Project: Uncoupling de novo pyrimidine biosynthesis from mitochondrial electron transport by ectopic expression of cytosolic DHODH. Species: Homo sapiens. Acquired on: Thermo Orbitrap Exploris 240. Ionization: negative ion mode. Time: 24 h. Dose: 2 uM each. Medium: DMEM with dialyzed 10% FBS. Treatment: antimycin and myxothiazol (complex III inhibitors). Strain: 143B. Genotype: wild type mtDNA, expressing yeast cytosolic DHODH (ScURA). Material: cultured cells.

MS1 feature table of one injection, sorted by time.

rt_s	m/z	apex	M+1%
960	95.025	1.2e5	-
961	60.992	1.7e6	-
961	60.990	5.9e5	-
962	256.918	1.6e5	-
962	102.064	1.2e5	-
963	252.905	2.1e5	-
963	255.237	1.6e5	-
964	61.000	6.1e5	-
964	614.812	2.9e5	-
964	94.990	2.8e5	-
964	117.019	1.7e5	-
964	184.968	1.5e5	-
964	424.853	1.1e5	-
965	281.249	2.3e5	-
965	608.804	2.1e5	-
966	592.830	4.7e5	-
969	106.041	5.5e5	-
969	109.041	3.6e5	-
969	82.030	3.3e5	-
970	269.249	1.1e5	-
970	156.946	1.3e6	-
971	586.823	1.5e5	-
972	630.786	1.0e5	-
973	394.884	8.3e5	-
973	410.858	2.9e5	-
973	185.112	1.0e5	-
974	249.885	1.6e5	-
975	570.848	7.4e5	-
975	86.975	5.8e5	-
975	61.007	9.4e4	-
976	91.022	7.0e5	-
976	78.959	3.9e5	-
976	416.853	1.4e5	-
976	131.071	1.4e5	-
977	60.981	2.0e5	-
977	166.994	1.0e5	-
978	234.936	2.7e5	-
978	388.876	2.2e5	-
978	570.836	1.9e5	-
978	94.993	1.8e5	-
